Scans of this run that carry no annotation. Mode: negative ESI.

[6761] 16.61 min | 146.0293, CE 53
BEGIN PEAKS
61.9887  0.549
64.9564  0.353
74.0250  1.000
91.9925  0.522
93.8968  0.422
97.8693  0.353
102.0576  0.672
END PEAKS

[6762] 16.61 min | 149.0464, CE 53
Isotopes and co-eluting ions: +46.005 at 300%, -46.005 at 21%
BEGIN PEAKS
50.9259  0.285
59.0139  1.000
63.9927  0.372
70.9507  0.394
71.0141  0.557
84.1029  0.426
101.9636  0.415
121.9284  0.470
134.0249  0.620
149.0482  0.825
END PEAKS

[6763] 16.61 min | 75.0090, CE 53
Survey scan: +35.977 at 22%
BEGIN PEAKS
60.7497  0.104
75.0091  1.000
END PEAKS

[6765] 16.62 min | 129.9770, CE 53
BEGIN PEAKS
61.9883  1.000
83.8894  0.058
83.9777  0.061
88.0411  0.147
END PEAKS

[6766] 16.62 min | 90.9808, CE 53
BEGIN PEAKS
59.0059  1.000
63.0708  0.952
END PEAKS

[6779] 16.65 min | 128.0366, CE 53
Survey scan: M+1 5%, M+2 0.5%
BEGIN PEAKS
58.5792  0.019
68.1917  0.016
77.2763  0.017
86.7032  0.024
91.9897  0.030
93.9829  0.019
96.2921  0.019
128.0368  1.000
END PEAKS

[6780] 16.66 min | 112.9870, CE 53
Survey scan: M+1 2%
BEGIN PEAKS
68.9355  0.012
68.9959  1.000
112.9865  0.017
END PEAKS

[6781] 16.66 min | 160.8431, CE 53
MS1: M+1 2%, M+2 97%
BEGIN PEAKS
50.9131  0.049
57.0344  0.054
91.9881  0.077
160.8437  1.000
END PEAKS

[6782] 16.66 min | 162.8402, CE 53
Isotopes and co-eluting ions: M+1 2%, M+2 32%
BEGIN PEAKS
61.9884  0.033
91.9916  0.055
102.1171  0.046
118.0820  0.036
162.8407  1.000
END PEAKS

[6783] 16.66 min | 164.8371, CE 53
BEGIN PEAKS
56.0791  0.107
78.9596  0.297
96.9613  0.300
164.8375  1.000
END PEAKS

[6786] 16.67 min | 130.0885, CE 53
BEGIN PEAKS
61.9883  1.000
70.6409  0.076
88.0413  0.119
108.4948  0.087
126.6625  0.082
130.0894  0.199
END PEAKS

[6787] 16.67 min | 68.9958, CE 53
BEGIN PEAKS
53.9693  0.988
59.7195  0.894
63.8057  0.881
65.1465  1.000
END PEAKS

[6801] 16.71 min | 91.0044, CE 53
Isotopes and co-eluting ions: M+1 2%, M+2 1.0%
BEGIN PEAKS
51.2795  0.768
55.8869  0.793
66.2206  0.854
74.4697  0.938
80.3404  0.853
83.4923  1.000
89.3007  0.853
END PEAKS

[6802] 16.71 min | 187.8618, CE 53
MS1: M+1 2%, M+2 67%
BEGIN PEAKS
54.9781  0.022
61.9884  1.000
84.9909  0.025
91.9935  0.024
96.0966  0.024
141.8694  0.560
159.8799  0.345
187.8625  0.044
END PEAKS

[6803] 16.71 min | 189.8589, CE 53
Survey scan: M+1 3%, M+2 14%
BEGIN PEAKS
54.0431  0.030
61.9883  1.000
91.9904  0.136
143.8665  0.544
161.8772  0.334
189.8594  0.084
END PEAKS

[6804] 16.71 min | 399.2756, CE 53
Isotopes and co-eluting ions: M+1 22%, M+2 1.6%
BEGIN PEAKS
51.8510  0.772
54.8858  0.674
56.5775  0.648
63.5437  1.000
66.2073  0.700
75.3430  0.783
78.5929  0.827
83.0938  0.837
93.2020  0.761
164.5071  0.873
194.2535  0.927
277.5638  0.896
287.1714  0.754
END PEAKS

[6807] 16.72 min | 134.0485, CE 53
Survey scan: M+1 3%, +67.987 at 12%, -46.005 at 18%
BEGIN PEAKS
91.9931  0.115
92.0262  0.115
107.0377  0.333
116.0080  0.097
116.1214  0.075
134.0488  1.000
END PEAKS

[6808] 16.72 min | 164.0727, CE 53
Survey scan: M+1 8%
BEGIN PEAKS
50.4861  0.638
73.1817  0.711
85.4600  0.728
90.6210  0.763
91.9902  1.000
92.9634  0.825
106.1110  0.911
115.8165  0.886
136.6533  0.765
148.7296  0.816
END PEAKS

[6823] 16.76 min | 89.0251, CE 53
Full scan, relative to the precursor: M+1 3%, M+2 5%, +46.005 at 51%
BEGIN PEAKS
60.4156  0.016
63.0914  0.015
71.0141  0.040
85.2393  0.015
85.2651  0.015
89.0251  1.000
END PEAKS

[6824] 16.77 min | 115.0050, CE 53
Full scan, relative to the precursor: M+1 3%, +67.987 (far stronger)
BEGIN PEAKS
61.0166  0.300
69.4014  0.323
71.0141  1.000
71.4829  0.350
91.9904  0.498
94.8440  0.339
97.2750  0.313
END PEAKS

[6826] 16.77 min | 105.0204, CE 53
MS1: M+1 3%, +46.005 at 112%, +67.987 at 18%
BEGIN PEAKS
59.0139  0.784
72.9935  0.322
75.0092  0.190
91.9911  0.255
105.0206  1.000
END PEAKS

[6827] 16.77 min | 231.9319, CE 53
BEGIN PEAKS
91.9887  0.366
91.9938  0.284
99.9268  1.000
115.9219  0.207
160.8678  0.201
END PEAKS

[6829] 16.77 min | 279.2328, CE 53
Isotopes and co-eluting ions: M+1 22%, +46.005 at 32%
BEGIN PEAKS
62.0900  0.467
91.9914  1.000
103.9781  0.516
109.9565  0.449
149.9117  0.486
211.0009  0.494
END PEAKS

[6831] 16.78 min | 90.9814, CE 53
BEGIN PEAKS
52.6956  0.883
56.8100  0.789
66.0838  0.833
69.6540  0.872
70.9171  0.805
74.7740  0.823
81.6916  1.000
END PEAKS

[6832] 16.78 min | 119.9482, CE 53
BEGIN PEAKS
52.5655  0.083
53.1602  0.089
56.5357  0.086
59.0037  0.096
59.9179  0.099
61.9883  1.000
63.3727  0.100
78.6071  0.113
81.3632  0.093
83.7355  0.105
END PEAKS

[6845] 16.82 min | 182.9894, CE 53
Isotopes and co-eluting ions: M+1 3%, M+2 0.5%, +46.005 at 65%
BEGIN PEAKS
68.9959  1.000
112.9871  0.239
END PEAKS

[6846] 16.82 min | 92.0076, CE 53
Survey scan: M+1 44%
BEGIN PEAKS
73.4009  1.000
75.0730  0.962
END PEAKS

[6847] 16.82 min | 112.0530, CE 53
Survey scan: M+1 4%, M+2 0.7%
BEGIN PEAKS
60.2970  0.013
80.2935  0.013
84.6574  0.013
112.0531  1.000
END PEAKS

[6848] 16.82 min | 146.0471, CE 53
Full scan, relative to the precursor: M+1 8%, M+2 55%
BEGIN PEAKS
55.0401  0.512
61.9884  0.701
74.0251  1.000
91.9907  0.783
102.0575  0.637
END PEAKS

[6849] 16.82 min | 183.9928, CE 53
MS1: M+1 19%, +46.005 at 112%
BEGIN PEAKS
68.0951  0.075
68.9959  1.000
69.9993  0.421
84.9513  0.076
113.9905  0.177
138.8399  0.090
END PEAKS

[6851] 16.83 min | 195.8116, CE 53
BEGIN PEAKS
51.9939  0.176
91.9908  0.399
160.8438  1.000
192.9382  0.209
195.8127  0.396
END PEAKS

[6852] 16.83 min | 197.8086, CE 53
BEGIN PEAKS
60.8990  0.371
61.9884  1.000
63.0039  0.261
91.9896  0.406
116.8597  0.299
131.9431  0.306
162.8406  0.452
181.1571  0.312
END PEAKS

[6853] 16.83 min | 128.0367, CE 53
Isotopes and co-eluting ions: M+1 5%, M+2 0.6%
BEGIN PEAKS
54.6774  0.294
56.8621  0.307
62.4048  0.305
65.3464  0.293
66.2996  0.360
84.9439  1.000
90.6454  0.319
91.9901  0.458
99.4419  0.439
102.4966  0.315
106.5307  0.358
END PEAKS

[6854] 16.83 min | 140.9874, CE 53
BEGIN PEAKS
58.5531  0.762
60.4937  0.690
70.2651  0.724
91.9921  1.000
95.5434  0.926
120.0549  0.878
END PEAKS

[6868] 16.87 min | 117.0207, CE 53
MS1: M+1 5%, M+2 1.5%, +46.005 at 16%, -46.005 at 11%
BEGIN PEAKS
64.0132  0.029
73.0297  1.000
99.0098  0.057
117.0210  0.208
END PEAKS

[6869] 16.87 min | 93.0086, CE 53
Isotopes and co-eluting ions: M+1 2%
BEGIN PEAKS
51.6457  0.493
54.4297  0.486
65.0145  1.000
65.7725  0.669
74.6919  0.599
END PEAKS

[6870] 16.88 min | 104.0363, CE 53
BEGIN PEAKS
58.4146  0.276
72.0094  0.763
74.0250  1.000
80.3339  0.324
82.3373  0.342
91.4895  0.308
91.9915  0.434
END PEAKS

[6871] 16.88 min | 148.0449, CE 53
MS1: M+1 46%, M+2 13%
BEGIN PEAKS
59.4417  1.000
78.3139  0.996
91.7950  0.998
END PEAKS

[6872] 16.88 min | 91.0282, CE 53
BEGIN PEAKS
54.7557  0.866
56.6714  0.883
58.0464  0.950
63.9413  0.849
67.7393  1.000
69.2651  0.963
END PEAKS

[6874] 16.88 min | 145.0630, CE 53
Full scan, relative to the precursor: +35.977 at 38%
BEGIN PEAKS
54.2367  0.753
54.3515  0.733
54.4929  0.675
59.3309  0.759
61.4136  0.757
63.2562  0.677
64.8563  1.000
69.5095  0.815
74.4744  0.702
94.8170  0.884
95.4873  0.837
101.9190  0.824
127.9637  0.789
142.0786  0.743
END PEAKS

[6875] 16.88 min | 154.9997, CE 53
BEGIN PEAKS
55.0188  1.000
85.0702  0.362
91.9930  0.548
107.0574  0.438
133.9010  0.519
END PEAKS

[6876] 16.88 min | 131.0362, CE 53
BEGIN PEAKS
53.5153  0.704
58.0191  0.775
91.9890  1.000
END PEAKS

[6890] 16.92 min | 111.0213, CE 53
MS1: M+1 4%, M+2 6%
BEGIN PEAKS
78.9594  0.392
87.9953  0.057
91.9933  0.070
111.0214  1.000
END PEAKS

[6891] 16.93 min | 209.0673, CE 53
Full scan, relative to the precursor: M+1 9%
BEGIN PEAKS
52.2688  0.625
55.3351  0.831
55.9900  0.690
65.1001  0.789
83.1755  0.969
121.8455  0.812
159.2915  0.803
203.6598  1.000
END PEAKS

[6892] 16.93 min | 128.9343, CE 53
BEGIN PEAKS
53.9616  0.166
54.0368  0.155
84.9437  1.000
85.0305  0.215
91.9917  0.432
END PEAKS

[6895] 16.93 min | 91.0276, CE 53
BEGIN PEAKS
52.9267  0.765
53.0086  0.740
57.0714  0.854
86.9961  1.000
END PEAKS

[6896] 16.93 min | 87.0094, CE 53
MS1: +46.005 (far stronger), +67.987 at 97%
BEGIN PEAKS
59.6978  0.884
65.7023  0.812
73.0118  1.000
END PEAKS

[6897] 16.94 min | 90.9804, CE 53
BEGIN PEAKS
58.8916  0.830
59.1532  0.830
59.1568  0.816
59.1601  0.773
60.2008  1.000
80.8980  0.905
END PEAKS

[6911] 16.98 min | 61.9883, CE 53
BEGIN PEAKS
61.9883  1.000
END PEAKS

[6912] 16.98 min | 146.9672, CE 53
BEGIN PEAKS
61.9883  1.000
END PEAKS

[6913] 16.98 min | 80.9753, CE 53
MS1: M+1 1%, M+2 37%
BEGIN PEAKS
59.3515  0.861
61.8724  1.000
END PEAKS

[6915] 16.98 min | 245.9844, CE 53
BEGIN PEAKS
56.9305  0.022
61.9884  1.000
69.3460  0.023
82.3116  0.033
188.6004  0.027
226.4871  0.031
END PEAKS

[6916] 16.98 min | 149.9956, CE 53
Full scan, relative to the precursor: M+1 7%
BEGIN PEAKS
57.1015  0.796
62.2620  0.793
77.0877  0.901
77.7400  0.791
80.0572  0.843
80.2487  1.000
END PEAKS

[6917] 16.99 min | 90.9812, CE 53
BEGIN PEAKS
51.1562  1.000
60.5030  0.985
END PEAKS

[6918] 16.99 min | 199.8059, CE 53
BEGIN PEAKS
53.2652  0.461
53.6292  0.508
65.5130  0.504
82.6581  0.569
115.0654  0.638
160.0563  0.587
162.8398  1.000
END PEAKS

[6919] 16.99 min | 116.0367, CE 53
BEGIN PEAKS
74.0251  0.941
76.9171  0.839
107.8540  1.000
113.9065  0.798
END PEAKS

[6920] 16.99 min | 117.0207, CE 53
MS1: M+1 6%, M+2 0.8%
BEGIN PEAKS
69.0898  0.190
72.0092  0.621
74.0250  1.000
91.9923  0.296
END PEAKS

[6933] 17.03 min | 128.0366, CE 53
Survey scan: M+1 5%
BEGIN PEAKS
59.8684  0.020
63.2065  0.022
67.3287  0.020
76.9865  0.021
82.0304  0.050
128.0368  1.000
END PEAKS

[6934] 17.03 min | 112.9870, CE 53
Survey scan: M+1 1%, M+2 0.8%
BEGIN PEAKS
50.4050  0.012
68.9958  1.000
77.1294  0.013
80.5567  0.013
82.7146  0.010
84.1971  0.010
112.9871  0.033
END PEAKS

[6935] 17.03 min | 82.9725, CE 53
BEGIN PEAKS
72.0020  1.000
END PEAKS

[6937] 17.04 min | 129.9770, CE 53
BEGIN PEAKS
61.9883  1.000
77.0181  0.046
85.9560  0.046
END PEAKS

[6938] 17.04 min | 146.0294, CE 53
BEGIN PEAKS
61.9883  1.000
82.0824  0.512
91.9919  0.708
102.0571  0.952
131.0376  0.537
END PEAKS

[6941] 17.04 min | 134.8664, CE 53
BEGIN PEAKS
65.0146  0.398
66.0100  0.198
89.0252  0.103
92.0262  1.000
124.1445  0.024
132.0138  0.030
134.8669  0.098
END PEAKS

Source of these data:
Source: Mus musculus
MS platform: Thermo Q Exactive Orbitrap
Study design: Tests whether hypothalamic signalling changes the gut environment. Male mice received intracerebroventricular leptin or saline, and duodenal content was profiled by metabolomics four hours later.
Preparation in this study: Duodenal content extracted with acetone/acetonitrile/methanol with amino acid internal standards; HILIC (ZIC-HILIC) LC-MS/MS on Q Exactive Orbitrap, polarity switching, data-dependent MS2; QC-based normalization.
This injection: treatment: vehicle (saline); time: 4 h after injection; material: duodenum intestinal content; chromatography: HILIC; Merck SeQuant ZIC-HILIC (150 x 2.1 mm, 5 µm)
Dataset: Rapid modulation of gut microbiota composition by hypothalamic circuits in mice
